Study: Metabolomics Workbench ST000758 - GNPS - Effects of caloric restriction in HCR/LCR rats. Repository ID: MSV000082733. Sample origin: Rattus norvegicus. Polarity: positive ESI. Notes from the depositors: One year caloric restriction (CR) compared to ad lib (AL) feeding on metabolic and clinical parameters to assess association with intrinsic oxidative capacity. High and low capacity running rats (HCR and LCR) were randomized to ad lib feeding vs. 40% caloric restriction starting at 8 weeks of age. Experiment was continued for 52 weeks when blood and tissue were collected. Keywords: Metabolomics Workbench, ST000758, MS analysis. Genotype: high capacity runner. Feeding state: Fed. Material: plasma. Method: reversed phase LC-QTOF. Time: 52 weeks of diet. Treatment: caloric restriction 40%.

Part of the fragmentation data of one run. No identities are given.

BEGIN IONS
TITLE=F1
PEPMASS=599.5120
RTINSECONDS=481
59.063 16
231.098 37
369.367 8
370.336 2
599.509 100
END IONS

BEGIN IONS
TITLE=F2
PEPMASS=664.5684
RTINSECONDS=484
59.064 1
67.059 2
74.100 1
88.114 7
133.098 1
203.105 4
204.185 3
245.227 4
259.248 2
262.251 4
280.256 3
288.250 3
339.293 2
341.307 13
342.311 11
343.318 12
349.700 3
362.272 2
369.350 18
370.362 7
440.210 4
473.392 3
496.260 1
496.287 4
517.446 1
529.456 23
529.481 2
552.336 12
608.387 16
628.592 6
629.528 11
629.557 4
646.607 12
646.622 7
647.556 20
664.564 100
END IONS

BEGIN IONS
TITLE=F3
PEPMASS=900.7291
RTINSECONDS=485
184.075 5
273.185 4
277.215 5
369.359 4
463.342 4
523.473 4
549.485 10
571.470 15
573.485 11
575.497 8
577.518 4
583.402 5
585.447 11
587.469 8
589.479 32
599.509 4
603.455 8
609.436 7
611.456 7
627.458 22
629.468 5
765.606 7
813.678 17
842.667 24
847.673 27
865.685 74
882.660 5
882.699 4
882.738 4
883.639 4
883.699 100
END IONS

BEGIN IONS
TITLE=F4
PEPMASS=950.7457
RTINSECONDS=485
199.076 9
219.174 100
220.177 31
255.139 33
256.141 13
311.202 22
312.206 10
368.265 5
369.350 6
573.489 9
575.503 14
589.482 5
597.480 4
599.501 10
613.472 5
621.480 6
635.466 9
659.395 4
659.462 6
709.385 5
715.448 6
765.435 24
793.597 4
820.489 8
821.489 56
876.546 7
877.553 80
879.739 6
892.681 10
897.701 28
915.703 56
915.766 5
932.735 5
933.618 85
933.721 24
END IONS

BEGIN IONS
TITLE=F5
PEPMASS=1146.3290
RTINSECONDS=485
221.085 1
223.058 1
281.050 3
297.078 1
299.058 1
341.020 3
355.070 11
369.359 1
371.100 10
415.030 2
429.086 8
445.118 8
503.108 4
519.132 2
577.120 1
651.158 1
725.162 1
793.634 1
808.460 1
815.204 1
873.200 2
889.232 1
1086.648 1
1086.667 1
1095.249 1
1111.252 3
1111.282 4
1111.316 3
1146.321 100
END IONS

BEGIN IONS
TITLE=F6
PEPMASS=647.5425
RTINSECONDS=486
262.254 14
263.254 9
264.270 11
265.277 8
369.351 10
611.592 11
629.605 100
647.533 7
END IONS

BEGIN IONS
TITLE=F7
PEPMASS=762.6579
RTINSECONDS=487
59.063 18
184.073 55
257.224 4
313.274 5
339.294 5
359.219 6
369.351 70
461.325 5
463.343 60
489.355 100
529.463 5
577.518 33
684.569 7
745.595 74
END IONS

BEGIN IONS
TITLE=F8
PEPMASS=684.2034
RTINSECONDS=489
147.067 2
207.034 2
221.086 3
225.046 1
267.001 1
281.051 3
295.106 1
341.018 10
355.069 10
359.029 4
369.350 2
370.354 2
400.975 2
400.988 1
429.087 20
684.196 100
END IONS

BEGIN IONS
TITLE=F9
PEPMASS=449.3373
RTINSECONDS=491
59.063 100
386.352 7
449.333 100
END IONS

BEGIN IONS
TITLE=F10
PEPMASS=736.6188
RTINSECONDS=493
333.206 5
351.217 11
369.351 100
383.368 16
577.517 4
701.550 14
719.559 25
END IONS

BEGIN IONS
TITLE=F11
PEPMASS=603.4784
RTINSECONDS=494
147.117 4
161.134 8
235.124 4
235.139 7
287.271 7
369.353 100
END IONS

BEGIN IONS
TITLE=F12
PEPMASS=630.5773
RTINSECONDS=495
100.115 15
221.141 2
369.352 8
369.377 3
630.573 100
END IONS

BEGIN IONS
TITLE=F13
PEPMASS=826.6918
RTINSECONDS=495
184.072 24
527.370 5
529.384 6
601.513 7
654.612 7
778.605 19
809.625 16
815.695 100
816.699 7
END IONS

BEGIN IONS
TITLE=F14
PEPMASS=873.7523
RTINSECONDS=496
184.073 12
815.697 100
873.744 21
END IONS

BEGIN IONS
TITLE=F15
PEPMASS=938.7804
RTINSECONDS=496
149.024 13
167.035 5
261.150 4
279.158 8
391.283 100
419.351 19
475.412 34
531.478 7
548.502 60
END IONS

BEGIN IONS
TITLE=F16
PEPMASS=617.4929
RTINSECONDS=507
175.150 5
249.152 8
341.303 10
344.312 9
369.348 100
582.537 38
END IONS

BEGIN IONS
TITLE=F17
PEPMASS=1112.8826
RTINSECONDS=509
301.217 6
319.228 14
369.352 100
535.451 6
537.431 10
669.553 8
687.569 29
705.587 5
722.605 78
1112.872 27
END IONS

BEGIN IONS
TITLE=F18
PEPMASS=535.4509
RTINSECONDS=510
149.128 6
253.272 9
259.168 8
264.268 47
265.273 46
282.284 12
283.279 10
294.269 4
294.283 4
369.357 17
475.305 20
517.518 55
535.456 100
END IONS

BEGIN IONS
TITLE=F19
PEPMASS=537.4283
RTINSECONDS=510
121.101 5
257.232 4
281.055 8
282.046 5
369.353 100
END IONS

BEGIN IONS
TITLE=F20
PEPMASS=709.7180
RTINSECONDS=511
88.113 25
114.045 1
147.113 3
264.268 10
341.228 3
369.354 9
370.352 12
382.342 2
382.355 1
604.578 4
604.612 7
622.616 5
622.643 3
692.569 4
692.609 1
692.675 8
709.711 100
END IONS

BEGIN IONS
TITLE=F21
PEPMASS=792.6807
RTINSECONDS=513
88.113 12
491.374 4
493.387 25
495.404 3
519.402 7
577.517 3
603.533 11
775.646 2
790.139 1
792.677 100
END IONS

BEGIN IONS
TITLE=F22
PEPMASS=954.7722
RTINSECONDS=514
463.343 2
475.343 2
575.500 4
576.505 2
577.517 36
601.522 3
603.530 2
625.514 2
637.479 4
639.495 2
663.497 7
769.625 2
771.612 2
781.629 2
809.660 2
821.667 2
901.724 27
919.735 22
937.722 2
937.761 2
954.770 100
END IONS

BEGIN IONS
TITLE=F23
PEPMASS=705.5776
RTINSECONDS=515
301.216 3
319.227 4
335.219 2
337.237 15
369.352 61
370.357 6
688.572 7
705.574 100
END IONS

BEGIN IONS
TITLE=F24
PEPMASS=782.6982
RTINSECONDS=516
88.114 3
102.128 17
184.073 25
351.181 1
367.333 2
369.350 15
370.354 1
397.384 2
481.349 5
483.382 1
509.372 2
537.430 1
579.520 1
606.546 2
607.566 3
722.567 2
747.596 1
765.581 2
782.693 100
END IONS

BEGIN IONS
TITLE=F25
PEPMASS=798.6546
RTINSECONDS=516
113.133 4
149.023 15
261.150 6
279.160 9
391.285 100
437.330 6
605.547 14
763.646 7
780.578 8
END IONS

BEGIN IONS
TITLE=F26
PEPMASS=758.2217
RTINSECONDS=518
147.065 1
149.044 1
184.073 5
207.032 1
221.084 3
225.043 1
266.998 1
281.051 13
295.103 1
299.062 3
326.966 1
341.017 6
355.069 5
359.027 1
369.350 1
415.036 5
429.088 8
503.106 12
741.196 1
758.220 100
END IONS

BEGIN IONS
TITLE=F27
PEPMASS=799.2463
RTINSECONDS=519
59.063 8
149.023 10
150.027 2
167.033 4
184.073 4
261.148 2
279.161 4
280.162 2
369.349 1
391.283 37
392.287 28
781.548 2
799.245 100
END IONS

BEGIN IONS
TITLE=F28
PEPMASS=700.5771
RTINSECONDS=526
369.351 56
370.354 100
371.357 70
647.563 8
665.574 20
END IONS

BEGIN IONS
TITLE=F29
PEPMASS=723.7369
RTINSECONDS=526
369.351 76
370.355 100
688.569 11
706.581 5
END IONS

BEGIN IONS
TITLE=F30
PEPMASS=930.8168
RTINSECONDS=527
277.214 5
293.209 13
294.213 11
339.287 4
491.371 24
493.387 18
531.402 25
533.419 22
575.502 10
576.504 6
577.514 20
601.514 79
602.518 33
603.525 51
611.463 5
613.477 45
615.495 26
629.475 19
630.477 56
631.483 83
632.494 49
633.498 60
639.491 13
755.610 5
771.603 4
773.622 8
795.647 12
813.657 9
843.727 8
877.721 36
895.730 100
912.758 5
913.734 44
END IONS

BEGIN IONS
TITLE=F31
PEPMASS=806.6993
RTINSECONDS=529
102.128 18
184.072 4
369.346 2
370.345 1
375.191 2
399.256 1
479.382 1
505.384 5
507.410 3
533.410 3
549.486 2
551.502 2
561.446 1
605.559 2
669.557 1
669.572 1
771.640 1
789.647 7
806.693 100
END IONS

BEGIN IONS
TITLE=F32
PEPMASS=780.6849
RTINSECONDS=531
102.129 25
369.353 3
597.488 1
745.621 3
780.680 100
END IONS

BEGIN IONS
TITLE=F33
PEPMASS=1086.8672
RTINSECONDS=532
293.211 13
311.221 19
369.351 100
391.280 6
679.561 26
696.588 64
1086.862 43
END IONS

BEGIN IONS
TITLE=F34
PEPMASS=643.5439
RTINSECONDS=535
341.303 15
342.312 13
369.349 15
370.350 5
608.566 100
626.571 6
643.538 32
END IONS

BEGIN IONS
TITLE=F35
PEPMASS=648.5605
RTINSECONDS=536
161.095 6
257.232 6
258.277 6
263.199 5
279.190 8
280.201 10
280.259 5
291.107 4
367.338 4
369.352 100
370.359 22
473.399 7
487.467 5
529.468 18
613.600 14
613.620 4
631.542 24
631.578 6
648.565 84
END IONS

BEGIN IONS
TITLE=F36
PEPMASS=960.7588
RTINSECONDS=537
337.275 2
599.502 18
621.485 5
623.500 13
625.515 9
645.487 3
925.723 53
960.752 100
END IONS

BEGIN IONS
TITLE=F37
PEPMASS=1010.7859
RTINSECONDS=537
291.210 2
339.289 1
369.350 2
601.536 1
647.497 4
649.516 28
693.493 2
846.580 2
943.730 1
950.717 2
957.783 2
975.736 22
975.803 2
992.757 1
992.808 2
993.775 1
1010.781 100
END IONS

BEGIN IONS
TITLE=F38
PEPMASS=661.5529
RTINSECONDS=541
147.116 4
293.211 4
367.333 8
369.352 81
381.316 34
383.332 40
626.627 8
647.459 19
661.549 100
END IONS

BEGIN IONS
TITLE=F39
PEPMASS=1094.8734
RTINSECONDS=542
301.219 7
367.335 7
369.352 100
391.285 7
669.558 56
704.596 45
1094.865 44
END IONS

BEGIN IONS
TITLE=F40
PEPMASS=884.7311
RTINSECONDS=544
277.217 7
523.467 5
573.482 11
575.501 28
585.451 5
587.466 21
589.481 16
611.463 35
613.479 7
849.690 8
867.702 100
884.725 91
END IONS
